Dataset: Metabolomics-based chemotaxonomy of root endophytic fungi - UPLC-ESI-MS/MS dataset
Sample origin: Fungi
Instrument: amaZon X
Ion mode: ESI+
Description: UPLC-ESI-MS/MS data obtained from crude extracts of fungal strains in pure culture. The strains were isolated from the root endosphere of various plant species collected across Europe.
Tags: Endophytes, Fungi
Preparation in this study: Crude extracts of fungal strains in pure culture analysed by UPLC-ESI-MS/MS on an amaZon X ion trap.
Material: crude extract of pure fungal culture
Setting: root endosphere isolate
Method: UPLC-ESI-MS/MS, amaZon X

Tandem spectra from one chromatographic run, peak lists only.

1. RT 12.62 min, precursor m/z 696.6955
1) 582.2559:1000
2) 422.1989:426
3) 583.2341:303
4) 497.2020:227
5) 280.1424:184
6) 336.1204:130
7) 308.1066:87
8) 423.1481:83
9) 453.2459:75
10) 598.2038:57
11) 412.2268:52
12) 584.2770:51
13) 498.1587:51
14) 555.2829:50
15) 484.1996:46
16) 486.2178:41

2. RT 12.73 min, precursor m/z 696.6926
1) 582.2512:1000
2) 583.2427:560
3) 422.1859:442
4) 497.1743:200
5) 412.1980:142
6) 336.1242:132
7) 280.0846:126
8) 584.2648:124
9) 308.1201:120
10) 423.2193:106
11) 394.1810:100
12) 453.2003:75
13) 694.4830:71
14) 525.2290:67
15) 600.2963:58
16) 555.2578:58
17) 498.1432:58
18) 598.2808:50
19) 484.1959:47
20) 678.6990:43

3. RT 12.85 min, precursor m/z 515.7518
1) 484.1158:1000
2) 476.1433:994
3) 471.1527:906
4) 497.2442:870
5) 305.1766:768
6) 508.0218:613
7) 473.1665:594
8) 339.0223:514
9) 491.6791:503
10) 470.0844:476
11) 504.3654:476
12) 472.4626:474
13) 461.1787:351
14) 511.6787:314
15) 260.1468:311
16) 421.0257:302
17) 261.9906:300
18) 354.0593:292
19) 491.2406:282
20) 453.1471:263
21) 493.1783:262
22) 498.1152:252
23) 469.3963:202
24) 343.3655:197
25) 356.1781:197
26) 479.0525:196
27) 429.3030:195
28) 336.2877:190

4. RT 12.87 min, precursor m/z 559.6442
1) 555.2957:1000
2) 540.3558:486
3) 517.7407:388
4) 349.1212:375
5) 471.1890:364
6) 506.6186:346
7) 337.1812:320
8) 457.2095:315
9) 373.9908:310
10) 541.3954:298
11) 280.9907:269
12) 507.1497:264
13) 557.3284:257
14) 539.1124:219
15) 378.3253:205
16) 536.2168:196
17) 556.4594:188
18) 521.1783:188
19) 356.9926:187
20) 507.8979:182
21) 358.0816:182
22) 508.2751:181
23) 347.2407:173
24) 537.4647:172
25) 543.5817:171
26) 554.4240:159
27) 497.3971:149
28) 538.5178:149

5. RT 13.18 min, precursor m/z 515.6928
1) 497.3973:1000
2) 485.1468:801
3) 471.4407:596
4) 437.0216:396
5) 443.3029:383
6) 418.3659:348
7) 476.0832:257
8) 256.0204:190
9) 243.0818:163
10) 499.2358:91

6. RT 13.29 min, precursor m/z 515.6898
1) 395.3284:1000
2) 507.3003:551
3) 435.2877:305
4) 507.7157:299
5) 409.4133:292
6) 422.4820:266
7) 436.3405:226
8) 437.3316:192
9) 223.0994:183
10) 397.2720:181
11) 493.3234:179
12) 257.2693:179
13) 305.0772:171
14) 504.7937:166
15) 283.1295:164
16) 309.1141:163
17) 473.1736:161
18) 427.2778:157
19) 340.1468:152
20) 498.3203:143
21) 301.1477:141
22) 341.1993:134
23) 471.1730:128
24) 494.6503:126
25) 210.0666:124
26) 225.0728:124
27) 497.2443:123
28) 472.3171:122

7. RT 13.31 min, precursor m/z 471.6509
1) 431.3013:1000
2) 453.2887:862
3) 391.3351:833
4) 444.3945:737
5) 452.3894:705
6) 337.2095:629
7) 361.2239:610
8) 353.2078:605
9) 427.2824:556
10) 341.9929:551
11) 359.1711:538
12) 320.1781:516
13) 339.1192:513
14) 454.3483:493
15) 453.8392:486
16) 341.1385:435
17) 188.8654:429
18) 355.3680:408
19) 429.1975:399
20) 451.2827:370
21) 469.3472:350
22) 213.2129:315
23) 445.0736:313
24) 409.2361:312
25) 407.3033:308
26) 155.0524:307
27) 434.2282:297
28) 300.1469:292

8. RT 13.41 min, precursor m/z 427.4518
1) 409.2611:1000
2) 410.3157:451
3) 339.1700:303
4) 381.3741:278
5) 407.2297:258
6) 391.1988:247
7) 285.0984:168
8) 297.1022:155
9) 325.2430:138
10) 267.1252:138
11) 309.2656:135
12) 383.2809:133
13) 408.4091:115
14) 411.2967:108
15) 303.1382:103
16) 408.1027:102
17) 271.1800:93
18) 382.3269:93
19) 399.3706:89
20) 322.8983:84
21) 392.2341:82
22) 391.4706:81
23) 340.2407:80
24) 163.1034:79
25) 197.1353:78
26) 299.1790:77
27) 367.1203:77
28) 159.0759:77

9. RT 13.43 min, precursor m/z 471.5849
1) 453.4108:1000
2) 452.4470:569
3) 343.2095:563
4) 409.3027:488
5) 359.3341:479
6) 425.2616:455
7) 361.2933:429
8) 435.2122:409
9) 445.1490:404
10) 426.5139:403
11) 328.2983:402
12) 469.3110:399
13) 412.2750:396
14) 455.1505:388
15) 415.1806:378
16) 337.1606:373
17) 391.3545:369
18) 352.1954:361
19) 441.8365:359
20) 358.2023:353
21) 264.0917:347
22) 463.1595:340
23) 452.7259:340
24) 329.7020:337
25) 330.1871:333
26) 427.1210:329
27) 339.1192:310
28) 194.9818:308

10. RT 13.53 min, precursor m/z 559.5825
1) 439.3594:1000
2) 379.3189:219
3) 440.3370:201
4) 479.2883:169
5) 397.2878:147
6) 475.3465:124
7) 378.2897:112
8) 395.3555:100
9) 541.3441:93
10) 380.4300:90
11) 480.2206:89
12) 441.1452:84
13) 295.2142:81
14) 499.0488:71
15) 455.3282:67
16) 507.1364:60
17) 540.3702:58
18) 238.9890:57
19) 495.0759:55
20) 449.0919:45
21) 279.2211:44
22) 381.2546:43
23) 512.9709:41
24) 396.2278:40

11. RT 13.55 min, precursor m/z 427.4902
1) 409.2675:1000
2) 391.2056:232
3) 410.2786:230
4) 301.1431:130
5) 303.2274:102
6) 285.2338:99
7) 367.2318:91
8) 307.0881:91
9) 378.2380:84
10) 396.3977:77
11) 373.3061:76
12) 381.3571:74
13) 384.2409:73
14) 392.3718:70
15) 339.2688:66
16) 383.2787:65
17) 229.1257:65
18) 382.1914:64
19) 391.3189:63
20) 175.1624:59
21) 398.2097:59
22) 269.1465:58
23) 304.3037:55
24) 365.2577:53
25) 411.3410:52
26) 271.2291:52
27) 379.3224:52
28) 381.1472:51

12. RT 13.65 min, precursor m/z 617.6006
1) 393.2026:1000
2) 537.1724:946
3) 598.3873:844
4) 535.3046:790
5) 573.3802:778
6) 536.1378:746
7) 285.9594:733
8) 439.2367:666
9) 307.3792:559
10) 511.3979:544
11) 572.1157:542
12) 597.7057:540
13) 283.1680:524
14) 449.3344:522
15) 459.7144:494
16) 505.4594:483
17) 542.1468:467
18) 529.5576:459
19) 574.3802:439
20) 579.5168:421
21) 436.8030:419
22) 537.3763:418
23) 382.2104:417
24) 488.3657:401
25) 447.4916:400
26) 431.3346:393
27) 600.4000:392
28) 344.3030:390

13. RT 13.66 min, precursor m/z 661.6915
1) 551.3032:1000
2) 495.2232:952
3) 336.0501:759
4) 549.3133:725
5) 642.3256:647
6) 381.3282:573
7) 474.1841:532
8) 643.3347:507
9) 332.0858:486
10) 443.9300:463
11) 625.2936:444
12) 645.2800:393
13) 614.9596:388
14) 473.0703:378
15) 581.2776:375
16) 641.8030:360
17) 597.4065:326
18) 465.3351:324
19) 654.8742:315
20) 545.3968:312
21) 563.3361:306
22) 464.3033:289
23) 622.3031:286
24) 489.3877:282
25) 617.3849:277
26) 558.2714:260
27) 573.3967:252
28) 461.3029:251

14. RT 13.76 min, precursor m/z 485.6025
1) 466.2793:1000
2) 255.2642:767
3) 421.0848:690
4) 462.5529:628
5) 442.4734:541
6) 259.3030:531
7) 244.1154:443
8) 329.0571:440
9) 445.6801:429
10) 452.3034:390
11) 344.2719:355
12) 451.3659:347
13) 368.2405:325
14) 467.5163:315
15) 444.7404:258
16) 467.1825:238
17) 209.1464:236
18) 404.0841:211
19) 213.1784:197
20) 461.7791:176
21) 272.1877:175
22) 343.2103:174
23) 466.9281:164
24) 469.4595:158
25) 302.3345:148
26) 439.4277:147
27) 200.0532:145
28) 256.1458:144

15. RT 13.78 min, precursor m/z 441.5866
1) 423.3088:1000
2) 215.2264:739
3) 287.2333:655
4) 405.3571:597
5) 191.1258:583
6) 229.2683:579
7) 233.1162:550
8) 288.2530:466
9) 159.0810:431
10) 439.4621:374
11) 161.1165:359
12) 425.2906:346
13) 231.1677:335
14) 173.1606:332
15) 285.1631:322
16) 259.2527:305
17) 437.3283:299
18) 187.0573:286
19) 171.0603:284
20) 270.1456:276
21) 175.1153:254
22) 178.1781:252
23) 326.0222:236
24) 149.0997:233
25) 269.1845:216
26) 261.2139:215
27) 147.0213:211
28) 216.0620:211

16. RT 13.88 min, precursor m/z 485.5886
1) 466.3862:1000
2) 467.3168:558
3) 445.1945:490
4) 468.3876:413
5) 255.0971:399
6) 394.4203:318
7) 441.2421:312
8) 341.1571:311
9) 465.5058:301
10) 409.4281:290
11) 261.0701:273
12) 315.1595:271
13) 256.1995:264
14) 469.2721:262
15) 467.7312:250
16) 246.0217:229
17) 470.2888:226
18) 284.1432:218
19) 475.3661:212
20) 429.2762:211
21) 423.2465:210
22) 352.3084:203
23) 457.1768:202
24) 360.1396:199
25) 443.3064:198
26) 408.2144:197
27) 425.1444:188
28) 470.8974:185

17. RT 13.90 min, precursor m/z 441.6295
1) 423.2836:1000
2) 425.3003:630
3) 235.1542:583
4) 424.3466:542
5) 422.2579:446
6) 242.1521:383
7) 405.2068:364
8) 261.1246:337
9) 189.1359:321
10) 298.3491:260
11) 385.1948:237
12) 253.2088:196
13) 285.2448:194
14) 233.1207:190
15) 430.2407:186
16) 257.1968:179
17) 329.2504:173
18) 333.9305:170
19) 147.1048:168
20) 395.2038:159
21) 354.8344:156
22) 397.1795:155
23) 404.3512:155
24) 269.1930:148
25) 309.3683:147
26) 395.4516:146
27) 432.8967:135
28) 173.1360:133

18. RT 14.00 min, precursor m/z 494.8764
1) 270.3133:1000
2) 271.3311:174
3) 298.3390:104
4) 242.2787:66
5) 477.3487:64

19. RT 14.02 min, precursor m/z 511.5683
1) 493.3778:1000
2) 255.2099:670
3) 467.2837:398
4) 283.2913:384
5) 494.3272:375
6) 463.2525:308
7) 464.3187:275
8) 477.2169:252
9) 492.3116:243
10) 477.3805:183
11) 465.2270:172
12) 333.1188:167
13) 384.7730:163
14) 287.1780:157
15) 461.3866:154
16) 449.4910:153
17) 356.9303:151
18) 367.2945:150
19) 339.1272:146
20) 495.5021:145
21) 491.6802:142
22) 285.3425:138
23) 435.3669:136
24) 439.2305:136
25) 425.2725:136
26) 481.9797:134
27) 284.1059:133
28) 474.2875:133

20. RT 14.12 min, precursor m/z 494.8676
1) 270.3222:1000
2) 477.3055:375
3) 271.3208:218
4) 478.4396:214
5) 268.2863:130
6) 491.4543:90
7) 242.2298:87
8) 255.1263:87
9) 283.1553:84
10) 298.2528:80
11) 472.7908:74
12) 381.3221:68
13) 239.0562:62
14) 476.3162:57
15) 442.2169:56
16) 449.3378:53
17) 463.4152:48
18) 460.5005:47
19) 453.1465:41
20) 467.0761:41
21) 475.3025:40

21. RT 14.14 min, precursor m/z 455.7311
1) 436.3312:1000
2) 421.2887:665
3) 437.2693:586
4) 235.1108:553
5) 438.2912:460
6) 411.2563:387
7) 381.2464:385
8) 251.1783:359
9) 453.2397:316
10) 428.4375:313
11) 352.2887:282
12) 287.0939:271
13) 244.2407:269
14) 321.0056:268
15) 285.8106:256
16) 339.2092:253
17) 439.2499:242
18) 410.1784:229
19) 380.3657:225
20) 313.3185:224
21) 436.9175:224
22) 377.2485:221
23) 261.0575:211
24) 413.1605:210
25) 168.0532:201
26) 413.7110:201
27) 327.1156:197
28) 387.2371:196

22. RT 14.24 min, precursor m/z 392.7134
1) 149.0235:1000
2) 279.0576:355
3) 268.1198:241
4) 167.0179:231
5) 269.1796:135
6) 278.7614:129
7) 150.0176:109
8) 259.9837:94
9) 375.2820:94
10) 260.9043:74
11) 281.1070:63
12) 267.0924:60
13) 335.1586:59
14) 309.1345:59
15) 279.8999:51
16) 113.1205:49

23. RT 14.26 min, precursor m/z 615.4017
1) 357.0270:1000
2) 358.0071:533
3) 359.0039:359
4) 613.3414:211
5) 415.2205:209
6) 579.3684:191
7) 597.3650:177
8) 356.0357:170
9) 577.4391:164
10) 355.0474:129
11) 596.4367:129
12) 595.2595:111
13) 331.2010:89
14) 595.5620:88
15) 270.9882:81
16) 596.1205:79
17) 355.7541:75
18) 542.4963:75
19) 541.3661:73
20) 570.4174:72
21) 521.4686:67
22) 286.9130:65
23) 569.5608:64
24) 455.4314:62
25) 571.3234:61
26) 580.4166:61
27) 321.3230:60
28) 379.2917:59

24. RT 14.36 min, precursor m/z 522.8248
1) 298.3196:1000
2) 270.3022:971
3) 255.1264:148
4) 271.2581:87
5) 477.3936:48
6) 256.0259:42
7) 454.7093:40

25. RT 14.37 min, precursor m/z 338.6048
1) 303.3073:1000
2) 321.2746:749
3) 322.2628:208
4) 304.2448:153
5) 149.1625:140
6) 111.1225:123
7) 135.1311:119
8) 163.1778:115
9) 177.1852:92
10) 282.3455:68
11) 237.2249:64
12) 247.2656:61
13) 165.1906:60
14) 170.0983:57
15) 191.1550:55
16) 153.0576:51
17) 179.1276:50
18) 212.2311:49
19) 123.1142:49
20) 109.1402:48
21) 296.3062:47
22) 268.1581:46
23) 114.1308:46
24) 251.2390:44
25) 219.2105:43
26) 185.2103:42
27) 223.2254:41

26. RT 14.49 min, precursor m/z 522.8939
1) 298.3349:1000
2) 270.3348:705
3) 465.3271:344
4) 297.1295:300
5) 271.2842:138
6) 296.3414:135
7) 299.3093:130
8) 269.1755:87
9) 505.3980:87
10) 255.0487:86
11) 477.3224:85
12) 283.1599:84
13) 503.2587:81
14) 300.2974:58
15) 239.1449:57
16) 478.4057:54
17) 479.4041:50
18) 330.8136:48
19) 506.3607:47
20) 272.2781:47
21) 440.9385:46
22) 243.1470:44
23) 476.3339:44
24) 460.4090:43
25) 271.0161:42

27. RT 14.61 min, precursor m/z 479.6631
1) 197.0934:1000
2) 462.4126:101
3) 461.2981:95
4) 459.7907:82
5) 460.3740:79
6) 459.1851:69
7) 407.8978:60
8) 463.2425:58
9) 243.8648:56
10) 457.7944:55
11) 265.1837:53
12) 458.3572:51
13) 460.1627:47
14) 251.2095:47
15) 458.6726:46
16) 336.1474:45
17) 467.2724:45
18) 244.3047:44
19) 198.0282:44
20) 199.0756:43
21) 157.0549:43
22) 427.6808:41
23) 354.0844:41
24) 457.0228:41

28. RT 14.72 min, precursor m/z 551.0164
1) 298.3407:1000
2) 299.3431:192
3) 535.2169:114
4) 535.4142:92
5) 491.3452:48
6) 463.4397:44
7) 296.2906:44

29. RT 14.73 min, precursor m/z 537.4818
1) 255.1294:1000
2) 491.4337:268
3) 256.1562:157
4) 197.1026:153
5) 425.3512:150
6) 427.3514:145
7) 213.1129:112
8) 490.1538:78
9) 489.2580:59
10) 492.2791:51
11) 298.1959:51
12) 297.2262:47
13) 527.7100:43
14) 520.5211:43

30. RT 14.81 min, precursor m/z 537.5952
1) 255.1214:1000
2) 213.0588:104
3) 491.3495:101
4) 197.0870:100
5) 256.1259:72
6) 492.3999:52
